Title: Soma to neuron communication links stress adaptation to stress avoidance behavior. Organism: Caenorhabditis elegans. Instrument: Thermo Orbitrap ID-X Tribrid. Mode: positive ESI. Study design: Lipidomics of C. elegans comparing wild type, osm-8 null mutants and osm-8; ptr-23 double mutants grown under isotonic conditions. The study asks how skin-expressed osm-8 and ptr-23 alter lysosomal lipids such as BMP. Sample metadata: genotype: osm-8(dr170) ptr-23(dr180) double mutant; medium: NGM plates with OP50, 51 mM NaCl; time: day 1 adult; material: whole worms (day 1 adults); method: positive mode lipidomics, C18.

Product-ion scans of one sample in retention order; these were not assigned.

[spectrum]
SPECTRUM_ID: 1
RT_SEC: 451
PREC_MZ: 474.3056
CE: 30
#Peak m/z	rel. int.
88.1121	100
430.0731	52
102.1282	52
91.9770	47
53.9589	42

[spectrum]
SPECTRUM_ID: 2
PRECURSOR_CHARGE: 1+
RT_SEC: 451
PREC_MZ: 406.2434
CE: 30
#Peak m/z	rel. int.
88.1123	100
99.0441	98
64.0080	86
108.9754	74

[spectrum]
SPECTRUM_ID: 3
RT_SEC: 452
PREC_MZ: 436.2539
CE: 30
#Peak m/z	rel. int.
149.0223	100
67.8498	19
56.3748	19
52.4070	17
50.8674	17
113.6690	16

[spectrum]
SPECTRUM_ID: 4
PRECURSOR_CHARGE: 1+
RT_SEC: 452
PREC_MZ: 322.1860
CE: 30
#Peak m/z	rel. int.
68.2361	100
187.2762	100
71.2498	98
99.0441	96
285.3707	92

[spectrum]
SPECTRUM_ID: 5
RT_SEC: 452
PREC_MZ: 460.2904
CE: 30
#Peak m/z	rel. int.
159.0656	100
383.3162	68
88.1123	61
59.0600	38
74.0036	33

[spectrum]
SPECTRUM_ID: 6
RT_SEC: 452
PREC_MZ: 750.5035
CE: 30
#Peak m/z	rel. int.
146.9823	100
184.0727	80
567.4400	69
545.4564	41
750.5096	37
212.0104	28
362.7309	28
536.1287	28
580.7246	27
691.4228	27

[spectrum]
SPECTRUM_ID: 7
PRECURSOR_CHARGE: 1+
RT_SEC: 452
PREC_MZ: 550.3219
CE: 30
#Peak m/z	rel. int.
170.4256	100
63.1841	95
319.2435	87

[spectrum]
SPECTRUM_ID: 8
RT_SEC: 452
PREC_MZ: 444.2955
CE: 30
#Peak m/z	rel. int.
88.1120	100
50.9873	74

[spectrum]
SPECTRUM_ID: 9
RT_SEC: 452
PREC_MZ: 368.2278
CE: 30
#Peak m/z	rel. int.
73.5101	100
151.1782	83
95.6791	80

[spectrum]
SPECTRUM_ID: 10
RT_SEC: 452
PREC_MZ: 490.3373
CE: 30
#Peak m/z	rel. int.
88.1121	100
59.0602	69
164.8506	53
128.9396	49
104.0525	46

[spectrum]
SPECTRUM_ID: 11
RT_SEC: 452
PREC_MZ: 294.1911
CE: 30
#Peak m/z	rel. int.
160.8955	100
136.0698	100
114.4767	99
231.3670	95
58.4111	89

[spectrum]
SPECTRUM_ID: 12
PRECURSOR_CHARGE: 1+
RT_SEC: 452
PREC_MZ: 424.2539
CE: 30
#Peak m/z	rel. int.
89.0598	100
234.2682	86
95.0857	84
333.0122	83
357.3822	80
64.8837	77

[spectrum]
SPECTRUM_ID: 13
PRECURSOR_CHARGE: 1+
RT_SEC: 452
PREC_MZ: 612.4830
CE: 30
#Peak m/z	rel. int.
612.4844	100
71.3636	72
315.3272	71
280.3560	65
145.0501	61

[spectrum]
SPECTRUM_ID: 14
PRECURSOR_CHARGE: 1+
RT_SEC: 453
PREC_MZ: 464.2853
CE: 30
#Peak m/z	rel. int.
61.4339	100
154.2460	99
297.3062	95
50.4849	89
65.8293	87
51.8311	82

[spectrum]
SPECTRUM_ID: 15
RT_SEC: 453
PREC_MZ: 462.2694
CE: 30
#Peak m/z	rel. int.
88.1121	100
75.0605	48
76.0789	40
75.0368	38

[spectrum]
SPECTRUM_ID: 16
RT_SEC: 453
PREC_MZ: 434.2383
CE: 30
#Peak m/z	rel. int.
88.1120	100
118.6124	47

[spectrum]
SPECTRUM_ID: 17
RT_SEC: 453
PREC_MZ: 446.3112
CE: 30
#Peak m/z	rel. int.
88.1121	100
60.4977	45
184.6005	40
58.8352	39
77.3429	39
76.6718	37
145.1631	36
125.1700	33

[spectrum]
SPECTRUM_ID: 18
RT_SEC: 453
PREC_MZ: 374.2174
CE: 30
#Peak m/z	rel. int.
88.1123	100
74.0964	58
64.9550	56
85.9038	51

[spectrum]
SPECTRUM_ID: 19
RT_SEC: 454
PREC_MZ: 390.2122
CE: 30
#Peak m/z	rel. int.
149.0230	100
278.6979	11
226.8474	11
155.0534	10
72.9481	9

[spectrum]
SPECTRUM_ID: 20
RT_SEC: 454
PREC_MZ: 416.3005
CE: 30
#Peak m/z	rel. int.
88.1122	100
70.0749	73
89.0278	66
112.0233	59
67.0605	55

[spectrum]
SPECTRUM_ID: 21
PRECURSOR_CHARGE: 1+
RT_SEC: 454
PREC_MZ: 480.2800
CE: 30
#Peak m/z	rel. int.
88.1121	100
355.5719	60
81.3027	54
58.7447	53
74.9634	52
163.0936	52

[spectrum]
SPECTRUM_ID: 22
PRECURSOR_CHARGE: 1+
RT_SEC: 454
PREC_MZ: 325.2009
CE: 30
#Peak m/z	rel. int.
123.0809	100
205.8933	80
191.0675	71
151.0757	69
194.0312	60

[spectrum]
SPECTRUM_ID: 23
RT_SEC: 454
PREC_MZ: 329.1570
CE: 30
#Peak m/z	rel. int.
60.7845	100
95.8538	100
138.6089	91
65.6309	90

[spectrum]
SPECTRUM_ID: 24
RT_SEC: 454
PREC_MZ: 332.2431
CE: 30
#Peak m/z	rel. int.
51.9184	100
75.0091	98
160.3630	92
83.9418	90
119.7770	90
93.7999	89
50.4763	83

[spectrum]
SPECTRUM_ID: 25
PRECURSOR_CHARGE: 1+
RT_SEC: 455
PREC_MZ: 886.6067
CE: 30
#Peak m/z	rel. int.
184.0731	100
828.5492	5

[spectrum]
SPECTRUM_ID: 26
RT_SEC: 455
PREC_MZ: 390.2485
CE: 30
#Peak m/z	rel. int.
149.0233	100
71.0855	18
72.8147	13
151.4625	11
127.2272	11
163.0059	10
104.2474	10

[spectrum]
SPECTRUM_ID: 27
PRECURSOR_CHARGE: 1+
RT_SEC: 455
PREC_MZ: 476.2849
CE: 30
#Peak m/z	rel. int.
240.6088	100
65.8095	88
72.8818	87
92.9102	87
85.1468	85
122.4691	77
281.6562	73

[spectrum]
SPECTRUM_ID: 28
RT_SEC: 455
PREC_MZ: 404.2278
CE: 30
#Peak m/z	rel. int.
88.1121	100
112.8566	42
55.9885	40
91.0955	38
90.0634	38

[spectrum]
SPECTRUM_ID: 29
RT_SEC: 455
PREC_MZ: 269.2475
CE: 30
#Peak m/z	rel. int.
109.1010	100
56.0984	98
157.5445	87

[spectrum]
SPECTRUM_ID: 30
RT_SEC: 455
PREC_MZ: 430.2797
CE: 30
#Peak m/z	rel. int.
88.1118	100
159.2435	54
317.8115	52

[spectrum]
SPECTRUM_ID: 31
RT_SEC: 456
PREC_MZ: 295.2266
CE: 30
#Peak m/z	rel. int.
54.0751	100
82.6350	96
50.8141	94
258.4367	91
123.1141	85
114.3650	84
74.2466	82
99.7610	82
136.5622	78

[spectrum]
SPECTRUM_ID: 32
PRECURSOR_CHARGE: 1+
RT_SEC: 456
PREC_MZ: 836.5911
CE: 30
#Peak m/z	rel. int.
184.0732	100

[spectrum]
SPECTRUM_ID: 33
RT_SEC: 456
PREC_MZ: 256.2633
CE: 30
#Peak m/z	rel. int.
256.2641	100
111.0440	22
77.5805	19
137.8064	19
81.5435	18
84.9667	15

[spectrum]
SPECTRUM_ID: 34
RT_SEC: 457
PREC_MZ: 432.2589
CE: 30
#Peak m/z	rel. int.
88.1118	100
288.3334	33
99.0438	31
166.1721	27

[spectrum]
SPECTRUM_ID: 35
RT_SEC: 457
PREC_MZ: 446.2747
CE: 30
#Peak m/z	rel. int.
88.1119	100
370.2161	49
120.1249	47
175.8925	42

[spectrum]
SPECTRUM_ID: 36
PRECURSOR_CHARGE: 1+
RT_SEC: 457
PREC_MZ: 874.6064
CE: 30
#Peak m/z	rel. int.
184.0730	100
250.3023	8
501.2215	7
165.9336	6

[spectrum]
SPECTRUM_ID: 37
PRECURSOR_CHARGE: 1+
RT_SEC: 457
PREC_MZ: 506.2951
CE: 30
#Peak m/z	rel. int.
485.7064	100
88.1122	89
146.0657	85
76.1837	79
79.4445	74
111.5890	72

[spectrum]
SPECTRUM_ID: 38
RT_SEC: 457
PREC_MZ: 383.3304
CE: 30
#Peak m/z	rel. int.
383.3310	100
71.8004	26
71.2563	26
186.4125	24
183.9766	22

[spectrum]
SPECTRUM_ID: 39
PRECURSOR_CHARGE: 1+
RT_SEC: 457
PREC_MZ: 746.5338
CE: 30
#Peak m/z	rel. int.
605.5182	100
184.0743	92
89.0599	42
133.0860	41
241.9804	29

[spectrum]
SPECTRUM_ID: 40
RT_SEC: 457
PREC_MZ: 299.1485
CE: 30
#Peak m/z	rel. int.
135.4615	100
214.2523	99
125.2087	96
141.9241	89
158.3279	89
55.4623	87
163.3024	85
145.1799	84

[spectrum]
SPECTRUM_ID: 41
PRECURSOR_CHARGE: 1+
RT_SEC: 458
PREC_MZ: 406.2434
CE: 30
#Peak m/z	rel. int.
52.1349	100
355.4659	97
54.0444	88
207.7906	87
108.7303	87
113.4546	86

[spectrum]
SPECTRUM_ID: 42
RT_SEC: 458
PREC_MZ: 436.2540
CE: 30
#Peak m/z	rel. int.
149.0237	100
71.0853	48
319.2918	46
144.8625	46
354.6563	43
338.9989	43
60.9038	37

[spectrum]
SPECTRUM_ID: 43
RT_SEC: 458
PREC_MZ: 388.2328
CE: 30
#Peak m/z	rel. int.
88.1120	100
268.8913	44
145.8226	42
154.0983	35

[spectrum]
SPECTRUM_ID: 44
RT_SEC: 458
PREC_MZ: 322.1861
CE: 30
#Peak m/z	rel. int.
79.1682	100
260.1286	97
241.0664	91
84.5935	88
84.2047	85
61.8353	85
74.9098	80

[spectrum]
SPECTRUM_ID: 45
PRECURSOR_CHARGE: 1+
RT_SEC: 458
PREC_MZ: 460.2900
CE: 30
#Peak m/z	rel. int.
159.0652	100
331.1016	58
385.9378	56
88.1116	49
417.1411	47

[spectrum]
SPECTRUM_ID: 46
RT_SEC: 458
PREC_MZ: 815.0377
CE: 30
#Peak m/z	rel. int.
184.0731	100
86.0962	8
185.0775	6
667.4700	5
146.9816	4
184.0521	4
170.0572	4

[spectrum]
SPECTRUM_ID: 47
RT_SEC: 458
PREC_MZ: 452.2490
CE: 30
#Peak m/z	rel. int.
89.0598	100
389.5849	96
133.0867	88
78.9159	87

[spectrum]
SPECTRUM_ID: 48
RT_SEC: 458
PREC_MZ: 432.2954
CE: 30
#Peak m/z	rel. int.
64.3244	100
125.0793	88
55.6964	87
179.5474	84
65.6040	84
56.9947	80

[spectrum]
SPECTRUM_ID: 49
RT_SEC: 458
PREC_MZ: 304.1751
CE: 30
#Peak m/z	rel. int.
274.3266	100
134.9201	93
194.9245	86
227.0975	74
293.3334	71

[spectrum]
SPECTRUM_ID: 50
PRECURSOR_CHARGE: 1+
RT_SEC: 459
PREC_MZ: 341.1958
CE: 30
#Peak m/z	rel. int.
249.6964	100
118.1894	100
99.2181	92
202.5420	87
82.5371	87
85.0156	83
77.8357	78

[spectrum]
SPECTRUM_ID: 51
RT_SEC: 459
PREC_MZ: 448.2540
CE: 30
#Peak m/z	rel. int.
88.1121	100
148.0360	56
285.8061	50
51.0078	47

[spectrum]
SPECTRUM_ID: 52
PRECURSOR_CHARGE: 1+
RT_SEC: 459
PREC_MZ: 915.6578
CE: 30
#Peak m/z	rel. int.
184.0731	100
794.4634	53
417.7487	51
357.0586	48
98.0651	48
731.6840	45

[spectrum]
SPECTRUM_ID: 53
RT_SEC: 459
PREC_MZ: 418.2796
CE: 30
#Peak m/z	rel. int.
88.1124	100
243.4381	78
165.1913	77
127.1049	74
209.7318	74
78.1616	71
59.8312	70
76.1261	70

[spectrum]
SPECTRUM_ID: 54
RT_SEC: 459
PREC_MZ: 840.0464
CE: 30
#Peak m/z	rel. int.
184.0731	100
146.9815	13
667.4717	13
656.4718	11
185.0769	6
524.3132	4

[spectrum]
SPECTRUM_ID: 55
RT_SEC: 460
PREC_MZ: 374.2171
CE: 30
#Peak m/z	rel. int.
108.1579	100
71.3256	95
162.5451	94
60.4930	88
187.4331	87
82.3607	81
55.1370	79
59.5662	79

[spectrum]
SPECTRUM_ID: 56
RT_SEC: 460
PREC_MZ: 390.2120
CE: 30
#Peak m/z	rel. int.
149.0232	100
247.9174	20
284.6638	15
182.9413	15
98.8310	15

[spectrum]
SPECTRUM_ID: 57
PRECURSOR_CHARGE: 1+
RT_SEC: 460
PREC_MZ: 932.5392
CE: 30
#Peak m/z	rel. int.
667.4703	100
850.5294	35
791.4572	34
146.9817	30
184.0731	22
488.1409	12
390.0251	11
407.3940	11
901.9984	11
581.0901	11
796.9790	11

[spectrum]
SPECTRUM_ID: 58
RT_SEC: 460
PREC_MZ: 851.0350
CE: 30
#Peak m/z	rel. int.
667.4691	100
146.9816	58
668.4724	51
791.4609	15
792.4664	10
645.4866	5

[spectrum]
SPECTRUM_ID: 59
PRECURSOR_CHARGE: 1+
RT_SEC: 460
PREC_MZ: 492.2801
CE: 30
#Peak m/z	rel. int.
100.3220	100
219.5771	99
84.5011	98
65.6930	89
421.7116	83
78.7633	82

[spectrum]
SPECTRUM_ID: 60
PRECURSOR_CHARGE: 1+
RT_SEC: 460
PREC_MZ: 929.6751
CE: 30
#Peak m/z	rel. int.
184.0737	100
745.1129	69
898.3132	64
537.0071	64
294.1389	63
261.9058	62
538.4296	61
533.6804	60
104.0360	57
357.3914	56
479.8811	56
651.0200	56
293.6906	56
595.9610	56

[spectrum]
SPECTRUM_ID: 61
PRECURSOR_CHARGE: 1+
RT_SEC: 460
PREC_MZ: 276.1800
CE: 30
#Peak m/z	rel. int.
171.1015	100
96.7224	57

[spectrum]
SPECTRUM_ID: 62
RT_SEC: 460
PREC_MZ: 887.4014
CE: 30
#Peak m/z	rel. int.
184.0731	100
185.0763	6

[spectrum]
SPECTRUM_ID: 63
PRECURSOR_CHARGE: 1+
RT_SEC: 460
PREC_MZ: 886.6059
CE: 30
#Peak m/z	rel. int.
184.0731	100
828.5497	4

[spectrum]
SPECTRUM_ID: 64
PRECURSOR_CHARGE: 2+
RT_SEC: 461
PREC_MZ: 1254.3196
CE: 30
#Peak m/z	rel. int.
184.0731	100
667.4692	34
668.4699	22
791.4635	14
850.5422	13
526.3281	12
851.5306	11
524.3170	10
792.4756	10
185.0766	9
829.5605	8
669.4763	7
1102.1855	6
186.4032	6

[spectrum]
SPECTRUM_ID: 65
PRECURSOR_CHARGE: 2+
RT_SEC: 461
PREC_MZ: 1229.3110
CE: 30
#Peak m/z	rel. int.
184.0729	100
667.4680	19
524.3160	15
1806.5725	11
532.8312	11
765.9813	11
800.5294	11
1340.7883	11
344.5611	10
819.1417	9
174.5758	9
379.9731	8

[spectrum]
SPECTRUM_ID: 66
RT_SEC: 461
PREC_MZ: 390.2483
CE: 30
#Peak m/z	rel. int.
149.0229	100
52.5248	11
50.4230	10
86.1716	10
58.4932	10

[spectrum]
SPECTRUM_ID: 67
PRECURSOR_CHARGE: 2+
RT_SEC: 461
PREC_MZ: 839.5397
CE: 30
#Peak m/z	rel. int.
184.0732	100
667.4718	10
668.4755	8
526.3301	7
524.3135	5
185.0762	5
851.5385	4

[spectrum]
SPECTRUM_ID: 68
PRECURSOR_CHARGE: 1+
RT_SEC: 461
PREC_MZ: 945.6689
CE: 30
#Peak m/z	rel. int.
184.0731	100
524.3167	11
300.0139	10
526.3285	9
301.0148	8
184.0931	6
302.0112	5
527.3322	4
185.0793	4
124.9999	4
144.0191	4

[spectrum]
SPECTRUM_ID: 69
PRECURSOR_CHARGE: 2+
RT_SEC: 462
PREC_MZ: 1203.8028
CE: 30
#Peak m/z	rel. int.
184.0736	100
668.4838	46
208.3363	45
309.2607	37
518.3127	34
342.9444	34
385.5073	34

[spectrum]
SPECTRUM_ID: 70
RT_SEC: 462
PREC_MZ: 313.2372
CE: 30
#Peak m/z	rel. int.
128.4876	100
270.7910	84
101.7581	82
287.8568	79
50.2533	78
52.9282	75

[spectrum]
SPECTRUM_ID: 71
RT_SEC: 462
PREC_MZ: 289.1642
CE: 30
#Peak m/z	rel. int.
159.4271	100
67.4872	98
84.8793	96
71.5643	93
258.7942	90
94.4067	85
257.2588	81

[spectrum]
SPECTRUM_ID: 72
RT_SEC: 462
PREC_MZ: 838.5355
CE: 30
#Peak m/z	rel. int.
184.0732	100
655.4686	36
146.9821	22
185.0770	10
779.4683	8
667.4733	5

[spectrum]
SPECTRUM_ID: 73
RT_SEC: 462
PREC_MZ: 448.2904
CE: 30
#Peak m/z	rel. int.
88.1120	100
223.9819	43
166.9802	35
239.0559	31

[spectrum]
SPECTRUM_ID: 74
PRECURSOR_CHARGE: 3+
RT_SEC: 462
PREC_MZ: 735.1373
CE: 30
#Peak m/z	rel. int.
723.1463	100
722.8146	91
723.4833	81
184.0742	44
166.1584	28
723.8140	27
1001.1334	21
1133.7308	19
517.8480	18
295.1209	15

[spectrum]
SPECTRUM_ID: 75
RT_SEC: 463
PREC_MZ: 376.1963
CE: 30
#Peak m/z	rel. int.
88.1117	100
113.0601	74
179.8387	51
121.1555	50
153.8398	50
63.0922	45

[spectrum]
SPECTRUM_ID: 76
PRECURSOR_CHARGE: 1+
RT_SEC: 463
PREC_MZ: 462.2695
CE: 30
#Peak m/z	rel. int.
102.1269	100
88.1117	78
89.9620	75
111.0803	73
206.8878	65
115.1188	62

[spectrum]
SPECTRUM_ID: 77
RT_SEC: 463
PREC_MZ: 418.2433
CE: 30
#Peak m/z	rel. int.
88.1121	100
91.4014	53
104.2350	48
150.0227	43
133.1157	42

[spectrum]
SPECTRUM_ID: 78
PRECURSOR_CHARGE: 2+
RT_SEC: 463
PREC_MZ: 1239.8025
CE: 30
#Peak m/z	rel. int.
667.4686	100
791.4716	49
617.4543	48
850.5343	47
792.4579	39
668.4819	38
800.5239	33
751.0034	32
219.1613	31
184.0726	31
200.7024	31
912.9493	28
540.3557	28
1410.3336	27

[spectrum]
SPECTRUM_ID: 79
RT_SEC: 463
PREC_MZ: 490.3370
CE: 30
#Peak m/z	rel. int.
88.1116	100
119.1384	54
475.5691	50
69.9320	49

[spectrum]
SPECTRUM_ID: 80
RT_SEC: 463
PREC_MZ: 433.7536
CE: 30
#Peak m/z	rel. int.
88.1117	100
377.3924	49
288.9214	42
143.9776	40

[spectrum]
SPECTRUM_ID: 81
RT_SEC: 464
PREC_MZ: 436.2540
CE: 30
#Peak m/z	rel. int.
149.0235	100
167.0338	29
57.0332	26
376.3979	26
56.0813	22

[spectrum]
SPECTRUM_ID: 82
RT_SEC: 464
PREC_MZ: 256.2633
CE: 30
#Peak m/z	rel. int.
256.2638	100
122.5667	19
241.2682	18
178.6602	17
174.9588	16

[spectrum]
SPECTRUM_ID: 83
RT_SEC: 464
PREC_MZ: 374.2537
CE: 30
#Peak m/z	rel. int.
88.1121	100
89.5831	40
112.2392	40
96.9412	39
69.6144	37
52.4626	35
208.0109	34
135.2218	33

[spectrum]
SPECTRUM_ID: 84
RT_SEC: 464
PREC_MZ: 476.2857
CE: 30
#Peak m/z	rel. int.
88.1120	100
149.9997	72
155.1396	70
415.9305	63
196.7956	57
97.0648	56

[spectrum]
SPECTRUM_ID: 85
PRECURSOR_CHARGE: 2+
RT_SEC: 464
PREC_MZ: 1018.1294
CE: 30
#Peak m/z	rel. int.
999.6396	100
1000.1421	57
166.1592	30
216.1230	26
1000.6366	23
999.1514	21
1833.1021	15
367.2616	14
1832.1162	11
1018.1309	11
850.5398	9
1834.1349	9
202.1078	9
467.3146	9

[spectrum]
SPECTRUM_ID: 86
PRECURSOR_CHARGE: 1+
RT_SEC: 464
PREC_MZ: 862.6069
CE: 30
#Peak m/z	rel. int.
184.0730	100
90.6888	4

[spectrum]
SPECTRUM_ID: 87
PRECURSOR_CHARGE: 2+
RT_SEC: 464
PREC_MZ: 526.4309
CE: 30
#Peak m/z	rel. int.
133.0862	100
327.2019	89
177.1130	37
401.9221	32
678.6601	30
398.4359	27
359.0185	26

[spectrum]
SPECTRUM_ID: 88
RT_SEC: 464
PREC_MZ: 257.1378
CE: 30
#Peak m/z	rel. int.
97.0644	100
91.9433	66

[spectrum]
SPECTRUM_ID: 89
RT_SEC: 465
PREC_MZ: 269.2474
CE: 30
#Peak m/z	rel. int.
123.0800	100
239.8468	79
60.9814	66
104.9928	64
67.9386	62

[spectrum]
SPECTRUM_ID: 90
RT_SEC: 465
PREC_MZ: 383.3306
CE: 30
#Peak m/z	rel. int.
383.3301	100
123.0800	29
88.1121	24
138.8951	24
299.6834	23

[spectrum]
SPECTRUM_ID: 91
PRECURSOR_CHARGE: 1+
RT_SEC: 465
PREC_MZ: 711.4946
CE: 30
#Peak m/z	rel. int.
119.0850	100
459.0463	68
173.5234	64
135.2616	62
80.8694	59
